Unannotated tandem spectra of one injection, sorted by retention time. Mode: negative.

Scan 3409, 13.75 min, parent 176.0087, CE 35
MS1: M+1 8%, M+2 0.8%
65.9970:0.05
77.0130:0.43
78.9576:0.04
90.0082:0.06
105.0080:0.07
121.0029:0.81
133.0027:0.06
148.9977:0.29
149.9817:0.03
176.0087:1.00

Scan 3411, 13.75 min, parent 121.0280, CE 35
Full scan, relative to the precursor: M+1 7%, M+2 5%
65.9970:0.24
66.0333:0.01
67.0004:0.01
71.0125:0.01
71.0317:0.01
79.9558:0.01
93.0331:0.06
94.0284:0.06
94.9915:0.14
121.0281:1.00

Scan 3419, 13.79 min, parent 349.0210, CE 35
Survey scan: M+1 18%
157.0141:0.06
165.0192:1.00
190.0142:0.08
206.0096:0.05
217.0258:0.02
266.0210:0.11
293.0320:0.12
294.0155:0.22
321.0264:0.11
349.0202:0.27

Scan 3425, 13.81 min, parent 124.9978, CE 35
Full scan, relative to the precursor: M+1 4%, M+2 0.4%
63.9584:0.01
103.9057:0.01
124.9977:1.00

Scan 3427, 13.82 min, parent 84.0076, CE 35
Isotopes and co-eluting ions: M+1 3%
53.9067:0.21
64.4215:0.22
84.0074:1.00

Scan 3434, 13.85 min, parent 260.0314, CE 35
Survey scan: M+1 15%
190.0144:1.00
206.0094:0.02
217.0255:0.40
260.0321:0.03

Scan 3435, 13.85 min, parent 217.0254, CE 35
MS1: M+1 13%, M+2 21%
78.9574:0.02
96.9681:0.04
114.0083:0.01
133.9979:0.01
161.9929:0.02
190.0143:1.00
191.0179:0.02
198.9040:0.02
217.0255:0.26

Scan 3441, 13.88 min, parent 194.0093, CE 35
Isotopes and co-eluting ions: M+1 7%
65.9970:1.00
90.0082:0.02
102.0082:0.44
118.0031:0.02
124.0025:0.02
142.0029:0.03
149.9930:0.02
164.0112:0.02
166.0146:0.04
194.0092:0.84

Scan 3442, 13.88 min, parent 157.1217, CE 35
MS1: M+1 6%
65.0129:0.01
83.0123:0.03
90.9698:0.07
102.0082:0.21
113.0593:0.07
113.0953:0.01
129.0540:0.01
130.0031:0.06
139.0743:0.01
157.1219:1.00

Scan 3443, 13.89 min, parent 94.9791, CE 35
76.9685:1.00
77.9681:0.01
94.9791:0.67

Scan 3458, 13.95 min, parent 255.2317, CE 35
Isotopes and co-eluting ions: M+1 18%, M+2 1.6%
87.0070:0.01
175.0233:0.01
255.2319:1.00

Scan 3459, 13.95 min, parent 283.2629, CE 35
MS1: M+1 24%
135.9437:0.01
166.0526:0.01
190.0144:0.01
217.0254:0.01
228.0302:0.01
239.2009:0.01
256.0366:0.04
283.2631:1.00

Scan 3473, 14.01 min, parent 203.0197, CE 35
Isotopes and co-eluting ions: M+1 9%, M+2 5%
77.0130:0.24
89.0130:0.04
105.0078:0.13
121.0029:0.29
132.0186:0.03
133.0028:0.35
148.0135:0.04
148.9977:0.23
160.0137:0.05
176.0087:1.00

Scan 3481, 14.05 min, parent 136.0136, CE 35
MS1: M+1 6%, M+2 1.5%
65.0130:0.40
65.9970:0.86
67.0004:0.02
78.9576:0.01
93.0079:0.11
109.0027:0.06
109.9404:0.20
136.0136:1.00

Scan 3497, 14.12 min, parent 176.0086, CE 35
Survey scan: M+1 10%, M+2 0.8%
65.9970:0.05
77.0130:0.51
78.9574:0.07
90.0082:0.06
105.0078:0.07
121.0029:0.75
133.0028:0.06
148.9977:0.30
149.9819:0.05
176.0087:1.00

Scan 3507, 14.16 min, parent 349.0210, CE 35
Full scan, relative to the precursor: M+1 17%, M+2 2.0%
157.0142:0.06
165.0191:1.00
190.0143:0.08
206.0094:0.05
266.0209:0.11
279.0284:0.02
293.0318:0.13
294.0153:0.22
321.0261:0.11
349.0200:0.27

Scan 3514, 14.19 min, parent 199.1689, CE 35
102.0078:0.03
117.0083:0.04
126.0083:0.09
137.0955:0.03
154.0030:0.07
155.1063:0.28
172.0133:0.03
173.0091:0.04
181.9981:0.32
199.1689:1.00

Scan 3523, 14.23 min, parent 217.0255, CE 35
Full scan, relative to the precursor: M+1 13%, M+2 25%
78.9574:0.01
96.9680:0.02
114.0082:0.01
161.9928:0.02
190.0144:1.00
191.0183:0.02
198.9037:0.02
217.0255:0.26

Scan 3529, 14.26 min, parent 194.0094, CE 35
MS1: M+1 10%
65.9970:1.00
90.0082:0.01
102.0082:0.44
118.0032:0.02
124.0025:0.02
142.0030:0.03
149.9930:0.01
164.0115:0.02
166.0145:0.04
194.0093:0.81

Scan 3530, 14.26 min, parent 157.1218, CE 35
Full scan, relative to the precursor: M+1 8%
65.0129:0.01
83.0123:0.03
90.9697:0.05
102.0082:0.24
113.0593:0.07
113.0958:0.02
129.0541:0.01
130.0031:0.05
139.0753:0.01
157.1219:1.00

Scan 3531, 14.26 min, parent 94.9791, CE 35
76.9685:1.00
77.9681:0.02
94.9791:0.70

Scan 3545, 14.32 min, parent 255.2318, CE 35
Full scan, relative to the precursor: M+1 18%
254.9182:0.01
255.2318:1.00
255.2868:0.01

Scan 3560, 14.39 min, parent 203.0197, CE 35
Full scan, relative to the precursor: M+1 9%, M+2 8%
77.0130:0.23
89.0130:0.06
105.0078:0.12
121.0029:0.30
132.0187:0.04
133.0028:0.33
148.0136:0.03
148.9977:0.19
160.0137:0.06
176.0087:1.00

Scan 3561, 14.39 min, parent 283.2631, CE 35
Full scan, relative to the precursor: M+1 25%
78.9574:0.01
135.9438:0.01
190.0140:0.01
229.0252:0.01
239.2009:0.01
256.0366:0.05
283.2630:1.00

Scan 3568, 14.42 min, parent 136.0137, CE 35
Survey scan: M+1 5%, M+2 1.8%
65.0130:0.39
65.9970:0.86
67.0004:0.02
78.9574:0.01
93.0079:0.12
109.0028:0.06
109.9404:0.25
136.0137:1.00

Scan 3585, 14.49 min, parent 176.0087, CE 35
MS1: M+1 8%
65.9970:0.07
77.0130:0.48
78.9575:0.08
90.0082:0.07
105.0079:0.07
121.0029:0.82
133.0029:0.08
148.9977:0.31
149.9819:0.05
176.0086:1.00

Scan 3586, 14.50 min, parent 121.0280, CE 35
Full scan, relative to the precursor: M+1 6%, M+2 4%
65.9971:0.19
66.0334:0.02
71.0316:0.01
76.0380:0.01
79.9558:0.01
93.0331:0.06
94.0284:0.06
94.9915:0.16
97.8705:0.01
121.0280:1.00

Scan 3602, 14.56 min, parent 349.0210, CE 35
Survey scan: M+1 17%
157.0141:0.07
165.0191:1.00
190.0143:0.08
206.0094:0.05
241.0249:0.02
266.0208:0.11
293.0319:0.12
294.0153:0.24
321.0263:0.11
349.0202:0.28

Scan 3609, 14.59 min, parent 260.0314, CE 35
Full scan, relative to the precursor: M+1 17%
190.0144:1.00
206.0098:0.02
217.0255:0.39
260.0321:0.02

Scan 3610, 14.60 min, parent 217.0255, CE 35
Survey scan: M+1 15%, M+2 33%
78.9573:0.01
96.9682:0.02
114.0083:0.01
161.9932:0.01
190.0144:1.00
191.0182:0.02
198.9042:0.02
217.0255:0.24

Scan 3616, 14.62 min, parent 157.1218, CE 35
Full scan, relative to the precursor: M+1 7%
65.0129:0.02
74.0227:0.01
83.0124:0.02
90.9699:0.06
102.0082:0.21
113.0593:0.06
113.0955:0.02
129.0540:0.01
130.0032:0.05
157.1219:1.00

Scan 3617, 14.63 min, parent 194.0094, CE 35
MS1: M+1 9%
65.9970:1.00
90.0083:0.02
102.0083:0.48
118.0032:0.02
124.0026:0.02
142.0033:0.03
149.9931:0.02
164.0117:0.02
166.0144:0.04
194.0093:0.89

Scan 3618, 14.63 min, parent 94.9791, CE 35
76.9685:1.00
77.9681:0.02
94.9791:0.65

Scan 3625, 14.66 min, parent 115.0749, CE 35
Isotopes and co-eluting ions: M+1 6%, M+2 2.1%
59.0124:0.05
71.0122:0.02
71.0487:0.31
72.0439:0.02
74.0231:0.03
74.9923:0.02
89.0131:0.02
97.0278:0.04
98.0233:0.03
115.0749:1.00

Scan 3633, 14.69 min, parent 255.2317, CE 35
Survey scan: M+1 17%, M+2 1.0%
254.9185:0.01
255.1750:0.01
255.2319:1.00
255.2865:0.01

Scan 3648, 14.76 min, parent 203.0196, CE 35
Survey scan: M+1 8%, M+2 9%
77.0130:0.24
89.0130:0.06
105.0079:0.14
121.0029:0.31
132.0189:0.04
133.0028:0.35
148.0138:0.03
148.9977:0.23
160.0138:0.07
176.0087:1.00

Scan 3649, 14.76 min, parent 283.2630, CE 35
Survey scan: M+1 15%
78.9575:0.01
97.0645:0.01
135.9436:0.01
190.0148:0.01
229.0282:0.01
256.0365:0.04
283.2630:1.00

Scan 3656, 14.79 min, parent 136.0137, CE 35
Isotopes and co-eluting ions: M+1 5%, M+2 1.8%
65.0130:0.37
65.9970:0.77
67.0003:0.01
93.0079:0.13
109.0028:0.06
109.9404:0.27
136.0136:1.00

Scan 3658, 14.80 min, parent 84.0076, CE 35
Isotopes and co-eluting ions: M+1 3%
56.6514:0.31
84.0074:1.00

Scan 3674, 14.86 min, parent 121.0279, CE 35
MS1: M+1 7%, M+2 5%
65.9970:0.18
66.0333:0.01
71.0316:0.01
79.9555:0.01
93.0331:0.04
94.0283:0.06
94.9916:0.17
121.0280:1.00

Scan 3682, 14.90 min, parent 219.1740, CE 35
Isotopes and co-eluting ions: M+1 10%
65.9970:0.04
106.0032:0.03
124.9978:0.02
136.0138:0.04
148.9976:0.08
149.9818:0.02
157.9983:0.02
176.0087:0.03
201.9880:0.06
219.1742:1.00

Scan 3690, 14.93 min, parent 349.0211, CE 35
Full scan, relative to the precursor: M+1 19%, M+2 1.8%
157.0141:0.06
165.0192:1.00
190.0143:0.08
206.0095:0.05
241.0255:0.02
266.0210:0.10
293.0319:0.13
294.0153:0.22
321.0262:0.11
349.0200:0.27

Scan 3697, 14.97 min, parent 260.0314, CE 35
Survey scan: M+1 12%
190.0144:1.00
206.0102:0.02
217.0255:0.38
260.0325:0.02

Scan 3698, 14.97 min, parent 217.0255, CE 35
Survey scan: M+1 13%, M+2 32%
96.9679:0.02
114.0083:0.01
161.9927:0.02
190.0144:1.00
191.0184:0.02
198.9040:0.02
217.0255:0.24

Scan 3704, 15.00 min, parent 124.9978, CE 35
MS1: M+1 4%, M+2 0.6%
81.0079:0.01
124.9978:1.00

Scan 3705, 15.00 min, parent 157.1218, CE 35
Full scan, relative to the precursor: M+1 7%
65.0130:0.01
83.0123:0.02
90.9699:0.07
97.0643:0.01
102.0082:0.20
111.0800:0.01
113.0592:0.06
113.0954:0.02
130.0032:0.06
157.1219:1.00

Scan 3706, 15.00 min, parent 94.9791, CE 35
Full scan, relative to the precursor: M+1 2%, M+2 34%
76.9685:1.00
77.9681:0.01
94.9791:0.66

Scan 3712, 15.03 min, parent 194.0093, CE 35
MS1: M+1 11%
65.9970:1.00
90.0082:0.02
102.0082:0.46
124.0027:0.02
128.0114:0.02
142.0030:0.02
149.9928:0.02
164.0112:0.03
166.0146:0.03
194.0093:0.96

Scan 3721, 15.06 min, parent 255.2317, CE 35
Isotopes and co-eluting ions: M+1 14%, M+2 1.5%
254.9181:0.01
255.2319:1.00
255.2869:0.01

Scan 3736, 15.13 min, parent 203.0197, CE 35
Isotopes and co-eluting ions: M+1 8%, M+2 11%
77.0130:0.24
89.0130:0.08
105.0079:0.13
121.0029:0.31
132.0190:0.04
133.0028:0.34
148.0136:0.04
148.9977:0.22
160.0138:0.08
176.0087:1.00

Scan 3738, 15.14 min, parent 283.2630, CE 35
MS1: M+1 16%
126.0083:0.01
135.9437:0.01
190.0141:0.01
217.0258:0.01
227.0231:0.01
228.0316:0.01
256.0370:0.04
283.2630:1.00

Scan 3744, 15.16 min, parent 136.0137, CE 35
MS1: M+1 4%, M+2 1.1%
65.0130:0.37
65.9970:0.79
93.0079:0.12
109.0028:0.06
109.9405:0.25
136.0137:1.00

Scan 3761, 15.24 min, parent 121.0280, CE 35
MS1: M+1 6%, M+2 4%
65.9971:0.20
66.0334:0.01
71.0315:0.01
76.0381:0.01
79.9557:0.01
93.0331:0.06
94.0283:0.07
94.9916:0.22
104.0796:0.01
121.0280:1.00

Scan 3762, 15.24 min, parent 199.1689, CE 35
126.0080:0.07
137.0957:0.03
154.0032:0.06
155.1062:0.23
171.0059:0.02
172.0132:0.03
172.0253:0.03
173.0093:0.03
181.9981:0.28
199.1689:1.00

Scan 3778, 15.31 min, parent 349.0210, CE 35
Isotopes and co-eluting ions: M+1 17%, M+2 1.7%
157.0142:0.05
165.0192:1.00
190.0143:0.07
206.0099:0.05
266.0210:0.11
279.0281:0.02
293.0319:0.13
294.0155:0.23
321.0263:0.11
349.0203:0.29

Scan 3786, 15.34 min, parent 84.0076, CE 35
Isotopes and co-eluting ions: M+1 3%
53.6896:0.24
58.3961:0.26
63.8541:0.22
76.1851:0.29
84.0074:1.00

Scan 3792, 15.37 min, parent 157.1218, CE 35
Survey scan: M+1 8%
65.0129:0.01
83.0123:0.02
90.9698:0.06
102.0082:0.18
113.0193:0.01
113.0592:0.07
113.0955:0.01
130.0032:0.05
139.0746:0.01
157.1219:1.00

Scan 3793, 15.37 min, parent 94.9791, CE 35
76.9685:1.00
77.9681:0.01
94.9791:0.69

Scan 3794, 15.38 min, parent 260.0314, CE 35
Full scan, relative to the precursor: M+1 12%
190.0144:1.00
206.0096:0.02
217.0255:0.38
260.0323:0.03

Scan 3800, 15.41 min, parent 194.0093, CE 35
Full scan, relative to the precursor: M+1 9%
65.9970:1.00
90.0083:0.02
102.0082:0.43
118.0035:0.02
124.0025:0.03
142.0032:0.02
149.9933:0.03
164.0115:0.03
166.0146:0.05
194.0093:0.94

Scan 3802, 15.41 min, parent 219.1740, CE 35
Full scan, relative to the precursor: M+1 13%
65.9969:0.03
106.0033:0.02
136.0137:0.03
148.9977:0.06
149.9817:0.02
157.9980:0.02
176.0088:0.03
193.0261:0.02
201.9883:0.05
219.1742:1.00

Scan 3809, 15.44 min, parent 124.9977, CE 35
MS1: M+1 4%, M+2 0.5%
54.9659:0.01
81.0078:0.01
124.9978:1.00

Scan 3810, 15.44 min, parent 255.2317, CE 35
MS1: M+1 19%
255.2319:1.00
255.2868:0.01

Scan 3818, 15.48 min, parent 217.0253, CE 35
87.0071:0.02
161.9928:0.02
190.0144:1.00
191.0179:0.02
198.9036:0.01
217.0255:0.25

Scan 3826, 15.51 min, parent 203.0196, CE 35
56.9943:0.16
77.0130:0.21
105.0079:0.12
121.0029:0.29
122.9659:0.16
133.0028:0.33
140.9765:0.22
148.9976:0.24
162.9586:0.99
176.0087:1.00

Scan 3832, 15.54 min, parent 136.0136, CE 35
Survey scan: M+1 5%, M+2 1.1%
65.0131:0.27
65.9970:0.70
67.0003:0.01
78.9573:0.01
93.0079:0.13
109.0027:0.05
109.9404:0.27
136.0137:1.00

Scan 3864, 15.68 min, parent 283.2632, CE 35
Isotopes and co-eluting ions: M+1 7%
190.0147:0.01
229.0271:0.01
239.2005:0.01
256.0367:0.03
283.2630:1.00

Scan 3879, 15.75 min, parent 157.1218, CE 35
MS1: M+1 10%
83.0122:0.02
90.9699:0.11
102.0083:0.18
113.0196:0.01
113.0593:0.05
113.0954:0.01
129.0547:0.01
130.0032:0.04
139.0748:0.01
157.1219:1.00

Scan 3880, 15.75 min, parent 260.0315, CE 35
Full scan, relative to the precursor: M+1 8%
190.0144:1.00
206.0099:0.02
217.0255:0.35
260.0321:0.02

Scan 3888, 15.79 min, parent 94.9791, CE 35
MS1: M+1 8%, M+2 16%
76.9685:1.00
77.9681:0.01
94.9791:0.68

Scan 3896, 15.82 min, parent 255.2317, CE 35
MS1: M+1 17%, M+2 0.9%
255.2319:1.00
255.2869:0.01

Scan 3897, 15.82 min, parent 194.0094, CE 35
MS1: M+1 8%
56.9944:0.02
65.9970:0.94
102.0082:0.44
118.0033:0.02
124.0026:0.03
142.0031:0.03
149.9931:0.02
164.0114:0.02
166.0144:0.04
194.0093:1.00

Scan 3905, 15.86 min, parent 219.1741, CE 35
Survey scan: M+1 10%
60.9917:0.07
65.9970:0.02
106.0032:0.02
124.9978:0.01
136.0139:0.02
148.9978:0.04
156.9120:0.02
176.0088:0.02
201.9881:0.05
219.1742:1.00

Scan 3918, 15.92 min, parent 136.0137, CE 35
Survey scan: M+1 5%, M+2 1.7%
65.0130:0.23
65.9970:0.68
67.0005:0.01
93.0079:0.11
109.0027:0.04
109.9404:0.23
136.0137:1.00

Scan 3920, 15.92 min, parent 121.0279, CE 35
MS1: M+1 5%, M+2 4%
62.9958:0.01
65.9970:0.11
66.0334:0.01
71.0316:0.01
76.0381:0.01
79.9560:0.01
93.0331:0.05
94.0282:0.06
94.9915:0.13
121.0281:1.00

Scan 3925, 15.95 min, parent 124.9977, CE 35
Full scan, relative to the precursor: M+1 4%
81.0077:0.01
124.9977:1.00

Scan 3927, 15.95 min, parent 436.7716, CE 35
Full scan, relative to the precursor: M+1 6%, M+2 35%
72.9682:0.03
98.9480:0.01
236.8600:1.00
254.8707:0.04
374.7719:0.01

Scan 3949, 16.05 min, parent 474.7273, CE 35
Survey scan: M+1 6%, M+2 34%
98.9480:0.01
236.8600:1.00
254.8707:0.05
374.7716:0.15
392.7823:0.02

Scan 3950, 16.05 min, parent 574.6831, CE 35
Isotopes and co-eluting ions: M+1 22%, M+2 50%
60.9917:0.02
98.9479:0.01
116.9579:0.01
236.8600:1.00
254.8705:0.05
374.7717:0.30
392.7825:0.04
436.7714:0.02
512.6831:0.02

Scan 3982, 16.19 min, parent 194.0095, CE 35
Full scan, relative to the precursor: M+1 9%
56.9944:0.06
65.9970:0.86
94.9791:0.03
94.9916:0.08
102.0082:0.38
114.9348:0.04
138.9400:0.07
156.9504:0.04
166.0140:0.04
194.0093:1.00

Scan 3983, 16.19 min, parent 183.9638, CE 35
65.0130:0.91
84.0076:0.67
90.0083:0.16
95.9842:0.51
102.0083:0.27
114.0083:0.74
118.0032:0.70
141.0191:1.00
157.0142:0.28
157.9986:0.15

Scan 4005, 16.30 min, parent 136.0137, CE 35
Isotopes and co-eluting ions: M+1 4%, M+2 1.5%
60.9916:0.01
65.0131:0.25
65.9970:0.66
67.0003:0.01
93.0080:0.12
109.0029:0.04
109.9404:0.21
136.0137:1.00

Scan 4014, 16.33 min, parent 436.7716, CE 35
72.9682:0.03
98.9481:0.01
236.8601:1.00
254.8708:0.06
374.7741:0.01

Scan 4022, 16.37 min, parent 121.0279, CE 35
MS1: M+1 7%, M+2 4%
65.9971:0.14
66.0335:0.02
71.0316:0.01
76.0379:0.01
79.9553:0.01
93.0331:0.04
94.0284:0.07
94.9916:0.23
107.9887:0.01
121.0281:1.00

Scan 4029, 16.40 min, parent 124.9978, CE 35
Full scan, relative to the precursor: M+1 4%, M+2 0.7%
64.9343:0.01
81.0080:0.01
93.0781:0.01
117.9893:0.01
124.9978:1.00

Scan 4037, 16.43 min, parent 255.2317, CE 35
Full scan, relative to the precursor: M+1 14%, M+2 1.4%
60.9914:0.01
72.9682:0.07
172.9154:0.02
236.8601:0.06
255.2318:1.00

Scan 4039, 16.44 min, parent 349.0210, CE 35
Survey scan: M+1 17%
157.0140:0.06
165.0192:1.00
180.0300:0.02
190.0143:0.08
206.0091:0.04
266.0208:0.11
293.0317:0.13
294.0157:0.22
321.0256:0.09
349.0198:0.27

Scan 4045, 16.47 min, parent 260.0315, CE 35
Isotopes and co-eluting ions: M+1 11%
190.0144:1.00
204.9111:0.02
206.0094:0.02
217.0256:0.39
260.0323:0.02

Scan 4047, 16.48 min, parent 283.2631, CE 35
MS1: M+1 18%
220.8860:0.01
256.0364:0.03
283.2630:1.00

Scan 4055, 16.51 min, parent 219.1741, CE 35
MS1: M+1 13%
60.9918:0.02
65.9970:0.02
106.0029:0.01
136.0135:0.01
148.9977:0.05
149.9817:0.01
176.0083:0.02
193.0253:0.02
201.9878:0.04
219.1742:1.00

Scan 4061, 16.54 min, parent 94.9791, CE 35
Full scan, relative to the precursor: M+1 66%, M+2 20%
76.9685:1.00
77.9680:0.02
94.9791:0.67

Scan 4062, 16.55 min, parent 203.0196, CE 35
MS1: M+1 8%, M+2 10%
77.0130:0.24
89.0130:0.08
105.0079:0.12
114.9347:0.12
121.0028:0.29
132.0188:0.05
133.0028:0.34
148.9976:0.21
160.0136:0.08
176.0086:1.00

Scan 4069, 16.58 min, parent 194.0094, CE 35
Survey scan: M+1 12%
65.9970:0.81
90.0082:0.02
94.9913:0.03
102.0082:0.35
114.9348:0.03
124.0025:0.04
142.0033:0.03
164.0111:0.03
166.0145:0.05
194.0093:1.00

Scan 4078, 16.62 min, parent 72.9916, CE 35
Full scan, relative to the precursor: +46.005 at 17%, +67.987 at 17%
72.9916:1.00
73.0280:0.76

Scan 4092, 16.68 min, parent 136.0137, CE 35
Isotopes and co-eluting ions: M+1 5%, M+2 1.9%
65.0130:0.33
65.9970:0.77
67.0001:0.01
93.0080:0.12
109.0027:0.06
109.9404:0.22
136.0137:1.00

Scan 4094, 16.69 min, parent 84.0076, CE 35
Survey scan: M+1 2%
50.5923:0.32
53.3619:0.40
53.5292:0.39
57.1305:0.36
84.0077:1.00

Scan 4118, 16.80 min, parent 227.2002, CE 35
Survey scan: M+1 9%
87.0071:0.03
114.9345:0.04
116.9330:0.06
135.9436:0.04
136.0136:0.10
137.9387:0.04
172.0135:0.03
183.0296:0.03
201.0037:0.04
227.2005:1.00

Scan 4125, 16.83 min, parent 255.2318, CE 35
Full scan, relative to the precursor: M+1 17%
254.9188:0.01
255.1751:0.01
255.2319:1.00
255.2867:0.01

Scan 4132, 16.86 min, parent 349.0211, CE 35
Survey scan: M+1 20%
157.0143:0.06
165.0192:1.00
190.0144:0.09
206.0096:0.04
217.0257:0.02
266.0211:0.11
293.0322:0.13
294.0156:0.22
321.0259:0.10
349.0201:0.26

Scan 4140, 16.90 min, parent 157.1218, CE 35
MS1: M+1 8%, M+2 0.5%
60.9917:0.01
65.0130:0.01
74.9922:0.02
83.0123:0.01
90.9698:0.04
102.0082:0.13
113.0592:0.06
113.0956:0.01
130.0030:0.04
157.1219:1.00

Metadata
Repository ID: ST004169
